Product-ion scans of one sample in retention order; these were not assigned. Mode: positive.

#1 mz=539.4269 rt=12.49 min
strong (>30%): 539.427
weak (<5%): 538.590

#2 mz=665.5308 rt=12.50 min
strong (>30%): 665.533
medium (5-30%): 283.261 663.533
weak (<5%): 309.276

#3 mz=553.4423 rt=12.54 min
strong (>30%): 553.443
medium (5-30%): 551.427
weak (<5%): 264.265 550.628 551.632

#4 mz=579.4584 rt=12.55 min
strong (>30%): 579.457
medium (5-30%): 282.279 576.580 577.579
weak (<5%): 577.430

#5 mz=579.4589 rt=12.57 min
strong (>30%): 579.459
weak (<5%): 164.921 576.586 577.449

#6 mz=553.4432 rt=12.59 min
strong (>30%): 553.444
weak (<5%): 142.938 550.625 551.628

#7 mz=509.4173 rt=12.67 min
strong (>30%): 509.417
medium (5-30%): 142.938

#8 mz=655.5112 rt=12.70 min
strong (>30%): 655.511
weak (<5%): 227.199 653.505

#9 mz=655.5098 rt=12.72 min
strong (>30%): 655.510
weak (<5%): 653.527

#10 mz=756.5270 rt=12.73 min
strong (>30%): 756.527
medium (5-30%): 173.153
weak (<5%): 115.111

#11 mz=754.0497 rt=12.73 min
strong (>30%): 173.154 185.131 231.195 751.604

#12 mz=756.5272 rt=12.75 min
strong (>30%): 756.528
medium (5-30%): 173.153
weak (<5%): 214.156 231.195

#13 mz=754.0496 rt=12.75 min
strong (>30%): 117.093 173.154 214.152 231.193

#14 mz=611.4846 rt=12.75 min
strong (>30%): 611.485
medium (5-30%): 283.264 609.476

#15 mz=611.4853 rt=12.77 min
strong (>30%): 611.487
weak (<5%): 227.198 228.203 229.205 283.262 323.260 609.467

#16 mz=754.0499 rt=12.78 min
strong (>30%): 115.112 117.091 173.152 185.133 231.197 243.173 289.235 429.280 751.603
medium (5-30%): 174.158

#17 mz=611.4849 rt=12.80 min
strong (>30%): 611.486
weak (<5%): 283.262 609.490

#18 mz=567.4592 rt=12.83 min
strong (>30%): 567.458
weak (<5%): 565.447

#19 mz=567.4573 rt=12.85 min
strong (>30%): 567.458
weak (<5%): 566.448

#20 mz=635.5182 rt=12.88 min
strong (>30%): 635.520
medium (5-30%): 253.218 283.260 633.499
weak (<5%): 309.277 475.319

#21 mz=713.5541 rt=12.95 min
strong (>30%): 713.554
medium (5-30%): 227.203
weak (<5%): 228.206 710.033 710.546

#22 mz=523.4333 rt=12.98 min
strong (>30%): 523.432

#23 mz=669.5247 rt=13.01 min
strong (>30%): 669.524
weak (<5%): 667.506

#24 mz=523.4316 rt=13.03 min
strong (>30%): 523.430
medium (5-30%): 250.251
weak (<5%): 251.253

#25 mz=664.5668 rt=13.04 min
strong (>30%): 227.200
medium (5-30%): 199.170 228.203
weak (<5%): 661.527

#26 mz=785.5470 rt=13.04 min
strong (>30%): 785.547
medium (5-30%): 173.154 185.131 783.036

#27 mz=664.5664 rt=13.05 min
strong (>30%): 227.200
medium (5-30%): 185.152 199.168 228.204 309.273 409.291 661.532 662.537

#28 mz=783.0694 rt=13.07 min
strong (>30%): 173.152 185.134 231.195 783.064

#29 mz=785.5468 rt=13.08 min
strong (>30%): 785.548
medium (5-30%): 115.111 173.151
weak (<5%): 117.090 783.042

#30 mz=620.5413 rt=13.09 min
strong (>30%): 227.200
medium (5-30%): 199.169 228.203

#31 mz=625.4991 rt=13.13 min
strong (>30%): 625.499
weak (<5%): 227.200 228.199 425.325 623.492

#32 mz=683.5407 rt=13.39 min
strong (>30%): 683.541
weak (<5%): 680.548 681.480 681.557

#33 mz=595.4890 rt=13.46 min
strong (>30%): 595.488
medium (5-30%): 593.509

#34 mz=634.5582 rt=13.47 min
strong (>30%): 227.199 255.231
medium (5-30%): 241.214 256.235 631.440

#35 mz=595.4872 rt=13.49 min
strong (>30%): 595.486
weak (<5%): 593.502

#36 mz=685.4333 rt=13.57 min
strong (>30%): 685.435
medium (5-30%): 683.551

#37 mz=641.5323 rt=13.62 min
strong (>30%): 641.533
medium (5-30%): 639.518

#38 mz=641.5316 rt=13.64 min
strong (>30%): 641.532
medium (5-30%): 639.515

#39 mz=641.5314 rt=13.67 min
strong (>30%): 641.533
medium (5-30%): 639.513
weak (<5%): 311.293

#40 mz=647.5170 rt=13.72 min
strong (>30%): 647.517
medium (5-30%): 269.247 283.261
weak (<5%): 227.200 255.230 645.502

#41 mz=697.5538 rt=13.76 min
strong (>30%): 697.554

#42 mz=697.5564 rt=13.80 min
strong (>30%): 697.557
weak (<5%): 307.267

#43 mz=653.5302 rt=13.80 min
strong (>30%): 653.531
medium (5-30%): 651.551
weak (<5%): 283.270

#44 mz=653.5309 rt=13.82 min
strong (>30%): 653.532
medium (5-30%): 651.552
weak (<5%): 283.262

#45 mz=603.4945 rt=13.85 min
strong (>30%): 603.493
medium (5-30%): 255.232 269.245
weak (<5%): 228.199

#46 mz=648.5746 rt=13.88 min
strong (>30%): 255.231
medium (5-30%): 227.200 256.236 269.246 283.262
weak (<5%): 228.200 284.266

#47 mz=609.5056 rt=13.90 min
strong (>30%): 609.505
medium (5-30%): 607.524
weak (<5%): 283.266

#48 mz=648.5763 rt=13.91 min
strong (>30%): 227.200 255.232
medium (5-30%): 256.234 269.247 283.260
weak (<5%): 228.205 257.236 270.247 284.269

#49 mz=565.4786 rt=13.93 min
strong (>30%): 565.478
weak (<5%): 563.471

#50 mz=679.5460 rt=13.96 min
strong (>30%): 679.546
medium (5-30%): 677.569

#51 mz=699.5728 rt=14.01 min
strong (>30%): 699.572
medium (5-30%): 307.263
weak (<5%): 308.262

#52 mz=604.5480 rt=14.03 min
strong (>30%): 255.231
medium (5-30%): 227.199 256.234 269.247
weak (<5%): 228.204 241.214 257.235 270.251

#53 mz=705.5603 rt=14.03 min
strong (>30%): 705.559

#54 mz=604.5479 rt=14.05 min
strong (>30%): 255.230
medium (5-30%): 227.198 256.232 269.246
weak (<5%): 228.200 270.253 283.260

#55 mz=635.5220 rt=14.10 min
strong (>30%): 635.522
weak (<5%): 283.264 311.291 633.541

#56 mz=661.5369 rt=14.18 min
strong (>30%): 661.538
medium (5-30%): 269.250
weak (<5%): 241.221 309.275

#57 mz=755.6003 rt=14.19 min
strong (>30%): 755.599
weak (<5%): 284.267 753.632

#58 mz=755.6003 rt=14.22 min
strong (>30%): 755.601
medium (5-30%): 283.264 284.271

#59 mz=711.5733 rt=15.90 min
strong (>30%): 711.573
weak (<5%): 709.585

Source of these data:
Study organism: Homo sapiens
Mass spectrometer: maXis
Sample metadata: material: child mattress dust; health: no asthma
Data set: Mattress Dust
Repository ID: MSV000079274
